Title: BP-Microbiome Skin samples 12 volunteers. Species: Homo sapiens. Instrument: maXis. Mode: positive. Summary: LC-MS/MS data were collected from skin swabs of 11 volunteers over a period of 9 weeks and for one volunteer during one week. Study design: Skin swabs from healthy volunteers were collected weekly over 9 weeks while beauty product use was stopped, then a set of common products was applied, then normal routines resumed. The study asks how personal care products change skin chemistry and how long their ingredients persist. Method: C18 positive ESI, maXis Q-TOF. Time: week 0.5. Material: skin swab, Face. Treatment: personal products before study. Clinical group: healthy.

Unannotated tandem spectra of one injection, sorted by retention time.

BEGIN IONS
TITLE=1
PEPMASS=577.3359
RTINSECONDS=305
575.307 100
561.320 93
373.220 77
141.094 62
387.240 60
531.283 58
335.155 57
463.284 57
232.153 56
313.122 56
524.068 55
401.252 50
237.162 48
125.095 47
473.057 47
355.213 46
429.245 46
483.346 46
END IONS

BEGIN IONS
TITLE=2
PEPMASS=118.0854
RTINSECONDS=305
118.087 100
111.010 20
END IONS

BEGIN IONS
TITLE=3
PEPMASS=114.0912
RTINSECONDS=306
114.091 100
112.055 15
END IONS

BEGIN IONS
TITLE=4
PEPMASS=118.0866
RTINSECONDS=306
118.085 100
100.121 25
END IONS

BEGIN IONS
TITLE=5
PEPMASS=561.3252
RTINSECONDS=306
373.222 100
543.318 74
125.095 74
227.127 63
559.327 59
189.112 55
401.222 53
143.111 47
516.799 44
213.115 44
415.230 44
175.112 40
331.203 38
505.352 37
288.931 36
245.157 36
139.074 35
231.121 34
END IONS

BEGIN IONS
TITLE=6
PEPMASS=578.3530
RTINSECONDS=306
213.110 100
125.099 99
355.210 95
543.317 93
171.100 92
189.111 88
402.217 88
401.218 76
301.842 68
245.137 66
387.234 66
237.150 65
406.187 65
369.220 64
241.149 61
561.331 60
208.861 59
415.307 59
END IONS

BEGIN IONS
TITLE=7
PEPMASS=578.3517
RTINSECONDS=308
543.319 100
561.316 68
245.140 48
227.126 46
351.136 42
392.248 42
170.092 39
470.181 37
231.097 36
369.229 36
415.230 36
428.249 36
491.563 36
263.124 36
149.098 34
265.191 34
442.195 34
355.206 33
END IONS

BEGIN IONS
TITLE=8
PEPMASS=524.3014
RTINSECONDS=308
291.184 100
508.010 68
437.513 54
509.997 52
433.208 50
185.116 46
369.237 46
407.296 46
445.240 46
185.157 46
519.015 46
522.271 44
448.206 42
286.123 42
197.144 41
486.349 41
516.134 41
410.266 38
END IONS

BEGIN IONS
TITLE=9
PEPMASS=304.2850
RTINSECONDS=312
113.059 100
304.280 83
256.268 71
93.068 54
287.268 47
97.065 47
210.856 42
95.085 41
268.266 40
285.276 38
245.070 37
82.947 34
107.072 34
240.276 34
236.929 33
165.161 32
216.026 32
265.007 31
END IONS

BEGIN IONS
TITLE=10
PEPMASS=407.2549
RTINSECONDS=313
407.252 100
366.982 39
155.147 34
139.052 29
371.237 29
221.060 28
121.037 27
385.162 25
107.967 24
321.012 24
109.062 23
115.040 23
287.992 23
263.230 23
373.231 22
129.086 21
278.986 21
299.205 21
END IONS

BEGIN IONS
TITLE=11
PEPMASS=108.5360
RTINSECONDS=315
98.516 100
95.012 61
END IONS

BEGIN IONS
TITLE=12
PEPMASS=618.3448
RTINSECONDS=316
413.213 100
583.306 84
584.312 55
618.343 53
101.036 51
171.099 50
602.331 42
173.118 39
167.114 38
486.757 37
153.086 36
415.165 35
616.306 35
140.067 35
207.137 35
215.130 35
415.229 35
184.073 34
END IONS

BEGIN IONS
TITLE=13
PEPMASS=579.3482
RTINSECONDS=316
577.340 100
149.060 61
95.087 55
157.089 55
217.082 52
83.045 49
570.337 46
407.284 45
237.177 42
275.134 42
376.233 42
338.201 40
271.208 38
384.031 36
453.184 36
542.333 36
245.132 36
365.088 36
END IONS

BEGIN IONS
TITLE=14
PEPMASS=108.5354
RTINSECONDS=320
87.005 100
104.011 65
90.948 61
86.006 60
END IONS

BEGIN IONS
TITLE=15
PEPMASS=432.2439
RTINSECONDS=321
119.086 100
135.083 76
129.057 53
153.091 53
101.056 52
91.056 51
121.039 46
303.211 45
111.052 44
125.035 42
132.053 42
131.084 41
151.073 41
172.993 41
183.012 41
416.205 41
246.126 41
248.882 41
END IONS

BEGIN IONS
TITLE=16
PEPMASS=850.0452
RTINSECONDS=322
393.314 100
335.304 72
394.308 67
437.190 64
808.000 64
371.321 52
390.305 49
574.290 48
463.271 46
125.100 46
274.976 43
393.363 43
95.048 42
268.263 42
409.120 41
575.953 40
126.049 37
803.550 37
END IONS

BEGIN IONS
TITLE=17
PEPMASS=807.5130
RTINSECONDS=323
393.310 100
394.314 30
290.247 15
335.302 13
395.316 10
268.258 10
245.145 7
336.309 7
409.277 7
763.632 7
394.251 6
371.330 6
763.380 6
805.403 6
796.584 6
291.274 5
328.954 5
263.127 5
END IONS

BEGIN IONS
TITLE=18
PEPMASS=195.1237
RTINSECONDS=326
149.060 100
179.094 44
172.820 33
167.073 31
95.046 21
END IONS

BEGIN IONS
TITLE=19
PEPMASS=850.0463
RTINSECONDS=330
807.995 100
205.122 34
589.268 30
605.271 30
162.964 27
301.914 27
847.423 26
391.178 26
268.136 25
301.176 25
332.986 25
635.974 25
411.935 24
527.309 24
248.919 24
167.070 23
518.168 23
565.368 23
END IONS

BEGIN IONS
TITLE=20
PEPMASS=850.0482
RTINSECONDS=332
807.997 100
850.038 77
791.323 65
381.228 60
213.180 55
349.172 53
341.183 48
506.836 46
251.119 45
270.210 45
161.131 44
431.950 44
267.153 43
280.765 43
315.215 43
779.990 43
377.279 42
201.125 41
END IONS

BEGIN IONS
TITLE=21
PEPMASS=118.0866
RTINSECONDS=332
118.086 100
100.041 21
END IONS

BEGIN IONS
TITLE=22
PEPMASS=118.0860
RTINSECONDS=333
118.086 100
118.304 8
END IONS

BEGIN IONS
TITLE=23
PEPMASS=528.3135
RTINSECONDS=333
140.066 100
143.106 55
339.185 54
275.127 51
526.761 51
153.094 50
203.148 50
187.087 49
315.275 49
329.130 49
493.393 49
227.164 48
296.807 48
321.257 48
244.199 47
403.150 47
386.904 45
473.285 45
END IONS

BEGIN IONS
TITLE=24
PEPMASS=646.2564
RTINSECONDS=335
149.060 100
315.123 48
337.103 27
332.150 18
316.126 13
150.064 10
333.154 6
317.125 5
332.234 4
END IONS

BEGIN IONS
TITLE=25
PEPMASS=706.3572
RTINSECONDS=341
367.153 100
368.154 64
689.325 22
346.173 20
690.327 20
347.157 18
673.379 17
163.006 17
585.294 17
229.088 16
308.981 16
164.999 15
280.139 15
521.346 15
219.131 15
273.994 15
319.987 15
325.099 15
END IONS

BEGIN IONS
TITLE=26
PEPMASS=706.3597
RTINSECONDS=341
367.153 100
345.168 32
368.154 21
690.335 18
366.967 16
369.161 14
609.387 14
163.007 13
339.881 13
456.340 13
334.129 12
517.332 12
208.146 11
99.043 11
238.127 11
420.301 11
494.989 11
561.334 11
END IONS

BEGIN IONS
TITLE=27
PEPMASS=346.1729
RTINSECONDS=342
163.004 100
181.010 31
227.125 12
163.025 12
259.185 12
144.993 12
139.075 12
203.134 11
293.678 11
290.057 11
285.199 10
187.126 10
183.004 10
314.181 9
164.993 8
241.035 8
265.182 8
143.970 8
END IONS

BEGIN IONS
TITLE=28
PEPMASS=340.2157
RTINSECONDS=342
183.175 100
158.045 30
96.094 21
123.151 21
322.224 21
153.089 20
153.054 20
184.179 17
317.194 17
311.043 17
325.236 17
110.103 16
135.118 16
136.070 16
240.230 15
223.089 15
305.316 14
316.674 14
END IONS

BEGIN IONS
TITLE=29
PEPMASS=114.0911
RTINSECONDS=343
114.090 100
83.038 19
END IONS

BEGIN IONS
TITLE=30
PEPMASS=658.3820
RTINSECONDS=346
227.122 100
397.220 58
623.393 53
105.068 51
189.105 51
324.268 47
499.843 47
491.241 46
115.078 45
406.855 45
521.287 44
623.349 44
623.431 44
624.362 43
163.134 42
459.922 42
431.298 41
453.244 41
END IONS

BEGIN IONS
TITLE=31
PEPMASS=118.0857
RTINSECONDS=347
118.087 100
91.814 18
END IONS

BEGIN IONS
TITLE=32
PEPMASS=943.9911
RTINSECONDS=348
943.988 100
621.821 26
166.108 21
423.150 21
628.681 18
470.289 18
875.834 17
317.194 16
606.935 16
855.404 15
775.350 15
843.435 15
529.337 14
562.295 14
491.721 14
511.358 14
483.250 14
583.050 14
END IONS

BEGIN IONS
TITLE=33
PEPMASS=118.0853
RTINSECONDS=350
118.085 100
78.606 19
76.137 2
END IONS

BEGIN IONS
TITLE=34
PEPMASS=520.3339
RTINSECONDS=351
107.958 100
212.954 96
184.214 83
409.260 81
480.156 73
228.156 69
507.504 69
311.236 66
302.177 65
469.305 65
185.078 64
213.047 64
439.157 64
163.075 63
517.386 63
107.093 60
175.104 59
318.942 59
END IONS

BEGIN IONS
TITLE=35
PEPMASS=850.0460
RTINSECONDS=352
850.047 100
227.149 88
443.203 83
229.176 70
228.207 61
206.111 56
216.140 56
227.200 55
636.205 54
808.121 53
568.326 52
792.325 51
451.951 50
595.078 50
89.054 50
131.075 50
362.832 49
811.544 49
END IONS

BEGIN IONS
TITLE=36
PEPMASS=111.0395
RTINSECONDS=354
88.025 100
99.010 54
97.030 54
91.026 42
108.998 37
96.113 18
87.001 16
88.061 16
88.119 14
END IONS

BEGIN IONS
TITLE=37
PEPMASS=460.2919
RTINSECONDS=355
363.309 100
195.120 87
380.337 52
89.061 41
363.366 39
223.134 36
331.200 35
99.113 35
151.093 35
440.141 35
301.172 29
381.344 29
105.072 28
441.117 28
233.114 27
261.138 27
440.320 27
120.986 27
END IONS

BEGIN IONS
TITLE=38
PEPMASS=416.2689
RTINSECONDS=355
319.281 100
133.085 40
133.067 34
363.286 34
367.181 34
142.939 33
386.928 32
101.058 32
106.122 31
257.189 28
209.128 27
357.137 27
369.305 27
264.836 26
125.026 25
184.071 25
151.096 23
175.112 23
END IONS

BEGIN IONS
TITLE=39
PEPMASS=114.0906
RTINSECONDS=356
114.091 100
99.410 25
END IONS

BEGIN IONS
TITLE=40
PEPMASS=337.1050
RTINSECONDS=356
337.103 100
138.130 46
301.172 44
266.975 42
123.043 39
175.152 39
261.045 34
319.265 34
335.170 33
133.088 31
250.113 30
132.985 25
261.067 21
END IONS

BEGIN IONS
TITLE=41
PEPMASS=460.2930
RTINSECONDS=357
363.310 100
195.124 87
364.310 48
133.086 40
275.193 38
107.070 37
221.131 34
405.160 34
273.018 30
275.081 30
395.250 30
242.154 29
171.095 28
281.238 28
422.186 28
455.156 27
232.077 26
120.084 26
END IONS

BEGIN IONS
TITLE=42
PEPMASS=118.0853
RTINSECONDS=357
118.086 100
98.954 15
END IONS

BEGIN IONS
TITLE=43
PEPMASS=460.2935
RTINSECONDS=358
363.313 100
195.121 35
380.332 27
364.320 24
113.137 21
275.079 19
133.088 16
234.186 15
385.166 14
201.122 13
376.252 13
211.113 13
291.162 13
367.154 12
275.124 12
377.202 11
382.343 11
403.226 11
END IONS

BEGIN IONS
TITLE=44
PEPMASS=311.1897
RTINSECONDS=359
193.120 100
309.205 58
311.187 57
264.215 52
309.124 52
181.103 47
292.201 47
194.119 38
193.148 36
239.184 28
309.243 28
263.169 25
247.125 22
269.283 13
END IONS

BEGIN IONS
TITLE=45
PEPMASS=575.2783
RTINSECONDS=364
575.280 100
567.781 53
201.147 47
137.099 43
137.057 40
347.202 38
208.100 37
227.176 37
477.212 35
233.075 34
311.159 34
425.124 33
555.069 33
495.453 32
251.170 31
457.815 30
489.172 30
275.124 29
END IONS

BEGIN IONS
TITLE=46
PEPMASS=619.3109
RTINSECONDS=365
619.306 100
499.359 38
127.077 35
319.223 33
163.119 32
186.219 28
539.997 28
403.214 27
330.318 26
513.942 26
329.165 26
407.236 25
504.075 25
183.106 24
260.111 24
314.175 24
602.160 24
540.367 24
END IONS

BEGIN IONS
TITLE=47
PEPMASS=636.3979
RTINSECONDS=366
556.445 100
133.085 52
177.111 52
371.260 48
634.416 44
83.054 41
113.138 38
597.875 37
102.065 37
309.142 36
131.070 35
365.206 34
456.285 34
558.460 34
325.903 34
576.292 32
435.204 31
540.385 31
END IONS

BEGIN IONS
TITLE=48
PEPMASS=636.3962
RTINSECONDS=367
556.443 100
557.438 31
539.417 25
444.171 23
579.427 22
177.114 21
233.077 20
244.175 20
283.175 19
96.084 18
109.104 18
211.070 18
433.361 18
401.228 18
540.418 18
634.777 18
371.222 17
317.251 15
END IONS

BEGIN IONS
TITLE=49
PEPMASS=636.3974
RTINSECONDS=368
556.440 100
133.086 69
404.137 46
539.422 46
448.753 40
513.901 37
538.806 35
372.249 34
633.335 34
226.951 34
267.160 33
325.254 32
534.312 31
168.102 30
365.141 30
619.341 30
617.417 29
287.113 29
END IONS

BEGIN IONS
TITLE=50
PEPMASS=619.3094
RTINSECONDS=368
619.308 100
413.193 72
305.181 55
499.359 54
307.237 53
486.454 51
518.843 51
123.118 50
541.162 50
99.081 48
204.772 46
377.202 44
107.091 43
440.358 43
459.045 43
227.197 41
617.200 41
177.128 40
END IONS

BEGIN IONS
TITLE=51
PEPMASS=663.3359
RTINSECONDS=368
663.344 100
227.203 41
658.413 41
230.007 38
261.074 38
413.268 36
145.106 35
365.132 34
379.313 34
307.237 34
465.117 34
643.376 34
141.094 33
107.082 32
323.218 32
275.266 32
135.118 31
365.024 31
END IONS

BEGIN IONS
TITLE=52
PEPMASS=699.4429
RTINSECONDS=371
699.444 100
605.430 32
681.415 23
600.466 22
279.188 22
255.218 20
489.291 20
184.090 18
229.167 17
552.131 17
155.098 17
694.216 16
125.055 15
221.152 15
271.169 15
606.426 15
458.228 15
177.109 15
END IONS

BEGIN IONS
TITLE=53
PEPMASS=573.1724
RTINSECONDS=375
573.175 100
548.121 16
222.158 15
295.285 15
566.309 15
495.272 15
109.100 15
162.143 15
425.226 15
153.133 14
163.111 14
393.273 14
537.335 14
184.076 14
381.271 13
383.214 12
239.119 12
471.117 12
END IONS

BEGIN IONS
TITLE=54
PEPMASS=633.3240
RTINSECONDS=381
633.324 100
365.134 30
513.377 13
177.115 13
353.165 12
401.225 11
149.094 11
129.091 10
623.066 10
146.091 9
553.376 9
615.374 9
446.197 9
625.893 9
457.322 9
252.205 8
485.193 8
264.153 8
END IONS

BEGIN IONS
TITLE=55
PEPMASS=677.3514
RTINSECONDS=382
677.349 100
365.136 29
133.086 17
239.093 15
140.083 13
294.865 13
673.774 12
366.137 11
675.468 11
249.142 11
251.189 10
123.082 10
512.897 10
336.175 9
337.123 9
675.834 9
351.229 9
163.073 9
END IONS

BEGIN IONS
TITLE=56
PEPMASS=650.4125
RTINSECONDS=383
570.456 100
177.112 46
553.430 44
571.460 39
133.086 31
365.138 26
191.109 26
370.234 25
134.090 24
572.456 23
371.226 21
515.249 19
199.121 18
597.409 17
111.115 17
554.445 17
165.123 17
228.241 17
END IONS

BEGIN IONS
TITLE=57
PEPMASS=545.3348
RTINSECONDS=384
133.085 100
177.114 86
127.150 83
89.059 79
291.235 65
545.334 59
540.681 58
375.767 56
131.071 53
147.078 52
124.081 49
243.144 47
289.245 47
266.241 45
465.363 44
423.760 44
85.098 43
353.221 42
END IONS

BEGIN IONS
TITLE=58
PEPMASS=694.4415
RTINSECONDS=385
614.480 100
177.109 96
597.457 72
615.490 58
435.329 52
221.137 50
680.457 48
152.055 46
654.985 46
144.083 43
196.141 43
254.144 43
309.276 43
434.322 43
133.087 42
249.155 40
279.846 40
617.501 39
END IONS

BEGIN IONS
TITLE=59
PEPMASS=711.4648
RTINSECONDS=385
614.483 100
133.086 73
619.450 44
415.257 35
597.456 31
197.133 28
227.176 27
615.487 25
315.204 25
455.385 25
616.494 25
209.122 24
211.136 24
218.916 24
307.202 24
459.288 24
665.128 24
696.428 24
END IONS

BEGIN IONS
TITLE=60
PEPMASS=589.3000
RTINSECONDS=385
589.297 100
512.415 35
350.243 23
287.163 20
296.300 19
585.381 19
267.011 19
469.344 19
141.089 18
85.103 18
239.144 18
379.247 18
509.407 17
245.014 17
489.370 17
555.415 17
113.059 17
510.442 17
END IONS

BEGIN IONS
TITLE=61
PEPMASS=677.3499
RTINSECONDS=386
677.351 100
557.402 22
558.398 17
598.461 11
577.419 8
155.099 8
597.451 7
121.066 7
406.366 7
117.098 7
133.089 7
239.089 6
401.153 6
488.349 6
377.198 6
432.149 6
575.417 6
229.161 6
END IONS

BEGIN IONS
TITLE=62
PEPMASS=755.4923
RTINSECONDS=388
658.510 100
659.513 67
89.056 43
641.481 34
675.132 29
713.196 26
301.214 26
133.093 25
595.409 25
404.961 25
663.466 24
371.168 24
177.121 24
752.468 23
389.274 23
460.299 22
271.262 20
626.386 20
END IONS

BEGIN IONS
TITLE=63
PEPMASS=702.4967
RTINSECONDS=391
89.060 100
133.087 87
700.461 81
423.197 79
605.429 66
527.021 62
477.851 60
393.257 60
619.467 60
173.134 59
124.079 58
359.285 55
470.151 55
602.482 55
637.821 54
177.117 52
351.207 52
473.290 52
END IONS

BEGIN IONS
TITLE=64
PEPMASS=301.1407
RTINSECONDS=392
301.145 100
174.106 46
260.300 44
177.107 42
283.269 41
102.124 38
260.108 36
285.240 36
283.172 30
96.920 27
299.343 27
299.140 26
266.216 20
241.974 19
262.824 5
END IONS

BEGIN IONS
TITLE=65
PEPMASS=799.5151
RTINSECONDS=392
702.537 100
703.541 59
288.165 30
177.109 29
761.431 27
113.129 27
454.211 27
589.549 27
741.605 27
157.087 25
553.426 25
165.929 24
796.425 24
163.032 24
265.159 24
343.224 24
519.401 24
189.119 23
END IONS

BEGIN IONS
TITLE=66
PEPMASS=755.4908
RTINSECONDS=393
658.512 100
133.090 53
659.514 50
361.210 44
529.279 43
99.043 41
200.120 41
753.468 39
439.228 38
482.844 36
583.339 35
177.115 34
280.163 32
428.286 32
509.342 32
673.372 32
99.119 31
131.071 31
END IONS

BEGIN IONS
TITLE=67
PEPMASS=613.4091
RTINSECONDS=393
595.403 100
613.411 78
607.382 72
610.865 68
531.380 64
355.208 63
484.024 62
211.147 57
532.408 55
573.666 55
584.862 55
132.987 54
227.137 52
318.194 52
551.319 52
121.059 51
309.195 51
569.128 51
END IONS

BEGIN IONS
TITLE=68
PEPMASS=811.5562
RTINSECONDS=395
247.203 100
133.084 82
809.377 59
291.236 55
809.447 51
199.125 47
663.406 46
160.101 46
248.210 45
353.222 42
297.276 41
89.063 39
165.092 39
284.985 38
625.316 38
217.161 37
260.204 37
131.068 36
END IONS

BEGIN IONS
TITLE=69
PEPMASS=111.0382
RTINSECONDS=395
98.514 100
74.976 68
96.010 62
END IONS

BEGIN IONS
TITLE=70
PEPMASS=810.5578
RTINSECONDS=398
810.554 100
680.058 49
383.179 44
240.927 41
247.203 41
403.170 41
716.569 41
161.134 39
120.994 39
79.047 38
334.111 38
177.112 37
261.218 37
310.195 37
295.678 36
309.278 36
416.259 35
708.467 34
END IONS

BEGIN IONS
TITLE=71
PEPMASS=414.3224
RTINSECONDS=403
271.154 100
397.293 61
272.156 43
398.295 30
165.090 25
414.326 21
155.110 15
407.220 14
197.196 14
122.068 13
177.115 13
157.112 13
292.239 12
133.084 12
209.119 11
346.884 11
161.132 10
233.174 10
END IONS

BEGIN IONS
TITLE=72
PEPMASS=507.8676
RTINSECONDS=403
501.835 100
498.866 53
133.085 49
232.128 38
292.732 36
177.113 34
465.327 34
142.087 33
179.104 33
99.049 31
465.154 31
500.363 30
219.140 30
335.774 30
357.760 29
95.085 29
195.128 29
252.223 29
END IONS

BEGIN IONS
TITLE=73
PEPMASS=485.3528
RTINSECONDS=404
133.085 100
476.849 100
205.128 66
99.045 64
295.698 64
221.139 59
299.168 58
124.081 56
253.178 56
144.083 55
329.202 55
283.878 53
314.249 52
477.348 51
485.349 50
177.130 49
483.320 49
161.132 48
END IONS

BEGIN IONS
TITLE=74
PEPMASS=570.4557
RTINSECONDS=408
570.459 100
133.089 45
89.058 40
117.092 34
188.109 31
177.110 27
553.426 26
267.157 25
211.142 25
505.151 24
173.077 24
486.279 24
270.056 23
319.177 23
381.169 23
500.003 23
153.098 22
196.121 22
END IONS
